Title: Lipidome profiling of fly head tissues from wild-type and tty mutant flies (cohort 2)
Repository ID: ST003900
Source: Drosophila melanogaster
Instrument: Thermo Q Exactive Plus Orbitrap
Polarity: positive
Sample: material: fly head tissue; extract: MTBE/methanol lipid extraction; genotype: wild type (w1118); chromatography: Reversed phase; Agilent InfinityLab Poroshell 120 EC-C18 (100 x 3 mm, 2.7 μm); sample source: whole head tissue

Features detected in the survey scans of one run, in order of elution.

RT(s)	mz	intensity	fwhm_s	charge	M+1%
855	593.513	7.2e5	12	-	-
855	719.607	5.0e5	11	-	-
855	794.566	4.9e5	13	-	-
855	561.487	4.4e5	11	1	34
855	569.569	2.7e5	10	-	-
855	490.425	2.1e5	10	-	-
855	614.562	1.7e5	9	-	-
855	554.509	1.2e5	7	-	-
855	759.597	3.0e5	8	-	-
855	767.442	2.1e5	7	-	-
856	579.498	2.0e5	10	1	52
856	590.537	1.6e5	4	-	-
856	812.602	1.3e5	17	-	-
856	680.618	1.1e6	10	-	-
856	377.320	9.7e5	20	-	-
856	668.618	3.6e5	12	1	44
856	1181.038	3.1e5	6	-	-
856	565.566	2.4e5	9	-	-
856	836.612	2.0e5	7	-	-
856	666.603	1.9e5	6	1	51
856	338.276	1.8e5	12	-	-
856	695.637	1.4e5	15	-	-
856	680.337	1.3e5	9	-	-
857	572.524	8.1e5	11	1	32
857	613.548	5.5e5	11	1	29
857	707.578	3.2e5	12	1	32
857	537.487	2.6e5	10	-	-
857	628.498	2.4e5	16	-	-
857	780.576	2.3e5	7	-	-
857	1170.989	2.1e5	8	-	-
857	651.566	1.7e5	9	-	-
857	625.522	1.5e5	11	-	-
857	812.563	1.4e5	6	-	-
857	1193.985	1.2e5	3	1	103
858	652.561	1.2e5	7	-	-
858	698.254	7.8e5	11	1	59
858	744.587	5.1e5	10	1	43
858	774.588	4.2e5	10	-	-
858	580.566	3.9e5	10	1	47
858	1169.985	2.8e5	8	-	-
858	697.497	2.6e5	11	-	-
858	1196.001	2.5e5	10	-	-
858	795.568	2.4e5	12	-	-
858	720.543	1.9e5	20	-	-
858	605.502	1.9e5	10	-	-
858	829.653	1.8e5	11	-	-
858	748.620	1.8e5	7	-	-
858	578.484	1.8e5	7	-	-
858	803.794	1.7e5	12	-	-
858	1171.992	1.4e5	5	-	-
858	857.709	1.1e5	7	-	-
859	624.519	3.7e5	10	-	-
859	571.550	1.7e5	13	-	-
859	639.575	6.7e5	10	-	-
859	1177.029	1.4e5	6	-	-
860	563.503	7.2e5	13	-	-
860	706.574	6.2e5	12	-	-
860	681.621	5.0e5	11	1	31
860	574.555	4.6e5	10	1	48
860	626.572	3.8e5	8	-	-
860	594.516	3.2e5	10	1	28
860	618.504	3.0e5	7	-	-
860	1197.004	1.9e5	7	-	-
860	642.478	1.8e5	4	-	-
860	746.623	1.6e5	10	-	-
860	833.709	1.4e5	13	-	-
860	588.557	1.3e5	8	-	-
860	629.475	1.3e5	11	-	-
860	666.592	1.3e5	8	-	-
860	800.552	1.2e5	12	-	-
861	711.380	4.9e5	11	-	-
861	337.104	4.6e5	49	-	-
861	828.649	2.3e5	13	-	-
861	633.615	1.8e5	10	1	46
861	619.469	1.6e5	12	-	-
861	327.289	1.3e5	14	-	-
861	604.577	2.0e5	11	-	-
862	564.506	3.0e5	12	-	-
862	581.513	1.7e5	18	-	-
862	701.252	1.5e5	11	-	-
862	716.336	1.1e5	10	-	-
862	604.498	8.6e5	12	-	-
862	337.273	7.8e5	12	-	-
862	658.488	5.6e5	9	1	15
862	570.547	4.5e5	11	-	-
862	833.604	4.0e5	6	1	54
862	672.519	2.8e5	10	1	51
862	694.634	2.7e5	13	-	-
862	607.590	2.7e5	12	-	-
862	723.514	2.5e5	9	-	-
862	720.649	2.3e5	11	-	-
862	712.384	1.7e5	8	-	-
862	587.503	1.6e5	10	-	-
862	603.525	1.2e5	8	-	-
863	619.529	6.2e5	10	1	45
863	601.519	1.1e6	11	-	-
863	678.601	1.2e5	11	-	-
864	657.484	1.1e6	10	-	-
864	706.634	9.2e5	10	-	-
864	644.519	3.3e5	9	-	-
864	677.582	2.0e5	9	-	-
864	749.588	1.4e5	9	-	-
864	675.662	1.2e5	11	-	-
864	740.392	2.9e5	10	1	41
864	692.618	1.7e5	9	1	57
865	602.522	4.8e5	12	-	-
865	309.203	2.0e5	91	-	-
865	650.535	1.6e5	9	-	-
865	625.559	9.3e5	13	-	-
865	707.637	4.6e5	9	-	-
865	748.584	1.8e5	10	-	-
865	614.572	1.2e5	2	-	-
866	639.564	4.3e5	9	-	-
866	577.574	2.7e5	10	-	-
866	796.581	2.6e5	13	-	-
866	776.554	2.3e5	14	-	-
866	745.620	2.1e5	13	-	-
866	756.633	1.5e5	14	-	-
866	699.537	1.3e5	12	-	-
866	656.618	1.1e5	9	-	-
867	600.519	1.4e5	10	-	-
867	739.507	1.3e5	39	-	-
867	616.563	1.1e6	9	1	38
867	629.511	1.0e6	16	1	46
867	775.603	7.3e5	11	-	-
867	576.571	6.5e5	10	-	-
867	681.686	5.1e5	6	1	44
867	698.535	2.5e5	11	-	-
867	859.724	1.9e5	11	1	63
867	626.561	1.8e5	10	-	-
867	774.636	1.7e5	11	1	67
867	797.584	1.7e5	12	-	-
867	388.211	1.3e5	31	-	-
867	777.556	1.1e5	11	-	-
868	393.297	2.3e5	42	-	-
868	569.513	1.5e5	10	-	-
868	757.637	1.4e5	5	-	-
869	1186.016	2.3e5	5	1	71
869	695.700	2.2e5	9	1	52
869	773.273	2.1e5	11	-	-
869	776.606	1.7e5	10	-	-
869	790.631	1.5e5	7	1	76
869	580.529	1.3e5	9	-	-
869	551.503	9.6e5	10	1	41
869	615.565	8.4e5	11	-	-
869	699.514	5.4e5	11	1	38
869	782.593	5.4e5	10	1	20
869	365.135	5.3e5	37	-	-
869	384.207	4.9e5	65	-	-
869	802.569	3.2e5	14	-	-
869	697.653	2.5e5	15	-	-
869	845.709	2.1e5	10	-	-
869	533.884	1.6e5	72	-	-
869	441.297	1.5e5	42	-	-
869	638.534	1.3e5	6	-	-
869	750.624	1.2e5	10	-	-
869	656.562	1.2e5	11	-	-
869	712.543	1.1e5	26	-	-
870	813.357	2.0e5	13	-	-
870	744.587	1.5e5	4	-	-
870	755.421	1.3e5	3	-	-
870	367.299	1.2e5	13	-	-
870	772.273	3.0e5	11	-	-
870	356.279	1.2e5	14	-	-
871	641.590	8.1e5	11	-	-
871	620.520	2.9e5	12	-	-
871	800.615	2.4e5	11	1	50
871	816.647	2.1e5	12	1	58
871	803.572	2.0e5	11	-	-
871	635.492	1.7e5	5	-	-
871	789.546	1.6e5	8	-	-
871	746.604	1.6e5	12	-	-
871	762.503	1.6e5	36	-	-
871	596.598	1.5e5	12	-	-
871	510.400	1.5e5	15	-	-
871	774.272	1.4e5	9	-	-
871	416.373	1.3e5	3	-	-
871	632.597	1.3e5	9	-	-
871	626.535	6.5e5	10	1	44
871	406.279	4.7e5	49	-	-
871	340.292	4.6e5	12	-	-
871	314.277	4.6e5	11	-	-
871	563.915	1.5e5	12	-	-
871	366.139	1.2e5	52	-	-
872	360.180	3.6e5	86	1	29
872	909.256	2.8e5	11	-	-
872	399.346	1.2e5	32	-	-
872	907.259	5.8e5	12	-	-
872	795.473	4.4e5	12	1	41
872	748.321	1.8e5	8	-	-
872	597.536	1.5e5	10	-	-
873	683.637	6.4e5	9	1	26
873	732.345	5.4e5	10	-	-
873	747.329	5.1e5	11	-	-
873	812.354	4.7e5	11	-	-
873	631.490	2.2e5	11	1	51
873	755.435	2.0e5	8	-	-
873	788.894	1.9e5	10	-	-
873	651.575	1.6e5	11	-	-
873	726.622	1.3e5	16	1	54
873	728.407	3.8e5	12	-	-
873	729.396	2.9e5	10	-	-
873	910.255	1.5e5	10	-	-
875	696.649	4.6e5	14	-	-
875	589.518	3.8e5	11	1	48
875	708.368	1.4e5	11	-	-
875	605.541	1.3e5	9	-	-
875	789.896	1.3e5	10	-	-
875	906.258	6.7e5	12	-	-
875	600.556	5.0e5	11	1	40
875	650.570	3.8e5	22	-	-
875	733.349	2.2e5	12	-	-
875	784.621	2.0e5	11	-	-
875	520.508	1.5e5	10	-	-
875	327.289	1.5e5	13	-	-
876	642.593	1.8e5	11	-	-
876	622.548	1.8e5	10	-	-
876	908.256	4.2e5	12	-	-
876	722.665	1.3e5	12	-	-
877	645.532	7.5e5	11	1	21
877	659.500	4.9e5	11	-	-
877	708.650	4.8e5	11	1	45
877	605.512	2.1e5	13	-	-
877	725.528	1.9e5	8	-	-
877	655.526	1.7e5	11	1	52
877	607.529	1.6e5	9	-	-
877	831.827	1.2e5	12	1	64
877	593.597	1.2e5	9	-	-
877	734.606	4.0e5	12	1	62
877	592.538	1.8e5	11	-	-
877	785.625	1.4e5	11	-	-
877	658.509	1.3e5	11	1	42
878	621.545	3.1e5	9	-	-
878	660.503	2.3e5	12	-	-
878	565.519	1.7e5	13	-	-
879	666.603	6.9e5	11	1	49
879	632.530	6.0e5	11	-	-
879	762.627	2.7e5	9	-	-
879	740.415	2.7e5	12	-	-
879	657.506	2.2e5	11	-	-
879	641.580	1.8e5	11	-	-
880	591.535	4.0e5	11	-	-
880	700.550	9.0e5	10	1	49
880	652.550	6.5e5	10	1	37
880	782.603	4.0e5	12	-	-
880	633.534	1.3e5	12	-	-
880	645.506	1.3e5	7	-	-
881	739.411	7.6e5	12	-	-
881	768.423	4.3e5	9	-	-
881	640.551	3.1e5	10	-	-
881	980.277	2.5e5	12	-	-
881	981.277	2.5e5	9	-	-
882	652.587	3.6e5	13	-	-
882	395.330	1.6e5	17	-	-
882	554.462	4.4e5	10	-	-
882	475.414	3.3e5	12	1	36
882	783.607	2.2e5	13	-	-
882	618.581	2.1e5	9	1	38
882	982.276	2.1e5	12	1	55
882	722.533	1.9e5	9	1	51
882	769.426	1.8e5	9	-	-
882	744.367	1.6e5	8	-	-
882	683.522	1.4e5	12	-	-
882	569.433	1.2e5	8	-	-
883	576.535	4.4e5	9	1	45
883	726.602	2.9e5	10	1	57
883	752.639	1.6e5	13	-	-
883	669.542	1.3e5	12	-	-
884	678.566	3.1e5	10	-	-
884	657.542	1.8e5	15	1	45
884	633.506	1.4e5	10	-	-
884	619.527	6.0e5	10	1	39
884	377.320	5.1e5	15	-	-
884	792.670	1.4e5	11	-	-
884	573.487	1.2e5	21	-	-
884	531.477	1.2e5	11	-	-
886	622.576	4.2e5	10	1	43
886	628.550	4.0e5	11	-	-
886	712.623	4.0e5	10	1	59
886	627.531	2.4e5	10	1	48
886	420.318	2.2e5	56	-	-
886	653.590	2.1e5	14	-	-
886	778.654	1.7e5	10	1	52
886	765.475	1.3e5	11	-	-
886	579.534	3.8e5	9	1	41
886	786.636	3.0e5	13	1	67
886	671.521	1.9e5	11	1	48
887	432.885	1.5e5	53	-	-
887	784.664	2.3e5	11	1	44
887	679.569	1.5e5	13	-	-
887	460.363	1.5e5	52	-	-
887	896.711	1.4e5	8	1	56
888	655.569	9.7e5	10	-	-
888	659.522	6.3e5	10	1	51
888	840.385	6.1e5	12	-	-
888	756.438	5.6e5	10	-	-
888	823.505	5.4e5	10	1	43
888	666.566	5.2e5	12	1	45
888	605.550	4.4e5	10	-	-
888	434.311	3.3e5	70	-	-
888	828.648	3.3e5	10	1	71
888	341.305	2.2e5	25	1	29
888	599.503	2.1e5	13	-	-
888	754.655	1.5e5	10	-	-
888	736.401	1.5e5	10	1	50
888	413.266	1.3e5	15	-	-
889	529.461	1.2e5	9	-	-
890	724.608	2.8e5	10	-	-
890	841.389	2.7e5	11	-	-
890	656.571	2.1e5	7	-	-
890	430.888	1.9e5	58	-	-
890	642.566	2.3e5	10	1	54
890	606.553	2.1e5	10	-	-
890	647.548	1.5e5	8	-	-
890	598.576	1.5e5	11	-	-
891	693.585	2.4e5	12	-	-
892	704.582	1.5e5	13	1	44
892	724.644	2.2e5	12	-	-
892	780.551	1.4e5	23	-	-
892	680.434	1.2e5	11	-	-
894	767.442	7.1e5	15	-	-
894	685.537	6.1e5	9	1	44
894	692.582	5.0e5	13	-	-
894	548.540	2.1e5	11	-	-
894	780.671	2.1e5	14	1	54
894	750.624	2.0e5	14	1	53
894	697.536	2.0e5	11	-	-
894	628.587	1.9e5	11	-	-
894	659.558	1.6e5	9	1	47
894	671.558	1.4e5	9	1	40
894	788.651	1.3e5	9	-	-
895	654.603	3.2e5	12	1	50
895	738.660	2.8e5	12	-	-
895	679.430	2.2e5	12	-	-
895	670.587	2.0e5	6	-	-
895	820.702	1.5e5	11	-	-
895	630.550	1.4e5	11	-	-
896	624.592	6.1e5	10	1	46
896	393.315	2.9e5	11	-	-
896	768.446	2.9e5	9	-	-
896	674.540	2.7e5	9	1	27
896	923.756	1.2e5	14	-	-
897	796.455	3.4e5	9	1	56
897	726.660	8.5e5	9	-	-
897	673.537	6.4e5	9	-	-
897	629.547	3.6e5	9	-	-
897	684.614	3.0e5	5	1	46
897	806.686	2.2e5	13	1	54
897	750.660	1.8e5	13	-	-
897	739.663	1.6e5	12	-	-
897	772.398	1.3e5	9	1	50
897	726.624	1.2e5	11	-	-
898	710.608	1.2e5	11	-	-
898	708.602	1.2e5	5	-	-
899	662.541	8.9e5	9	1	25
899	677.511	2.2e5	9	-	-
899	738.624	1.2e5	15	-	-
899	727.663	4.0e5	9	-	-
899	647.558	1.5e5	10	-	-
899	643.606	1.5e5	10	-	-
900	711.553	4.3e5	10	1	47
900	344.157	1.2e5	87	-	-
901	699.552	7.5e5	11	1	44
901	740.676	6.2e5	12	1	44
901	710.629	3.2e5	5	1	59
901	607.566	2.0e5	16	-	-
901	432.331	1.9e5	68	-	-
901	776.675	1.6e5	9	-	-
901	899.757	1.5e5	11	-	-
901	534.451	1.5e5	29	-	-
901	439.377	2.6e5	22	-	-
901	696.602	2.4e5	6	-	-
901	315.174	1.5e5	33	-	-
903	832.701	1.6e5	8	-	-
903	673.574	1.3e5	7	-	-
903	707.601	7.8e5	11	-	-
903	753.679	5.6e5	11	1	24
903	784.468	5.0e5	11	-	-
903	642.603	3.4e5	10	-	-
903	752.640	3.3e5	11	1	49
903	764.675	3.3e5	10	1	56
903	703.527	3.0e5	10	-	-
903	869.420	2.4e5	13	-	-
903	789.410	2.3e5	11	-	-
903	852.540	2.2e5	7	-	-
903	600.592	1.4e5	10	-	-
903	782.685	1.3e5	13	-	-
903	804.385	1.2e5	9	-	-
903	783.608	1.2e5	12	-	-
904	769.556	1.1e5	13	-	-
905	752.675	9.8e5	11	-	-
905	788.420	9.1e5	12	-	-
905	803.390	4.4e5	11	-	-
905	668.618	2.8e5	11	1	47
905	332.149	2.7e5	94	-	-
905	315.122	2.6e5	110	-	-
905	626.608	1.7e5	11	-	-
905	737.568	1.4e5	10	1	62
905	732.613	4.4e5	13	1	49
905	851.537	4.4e5	12	-	-
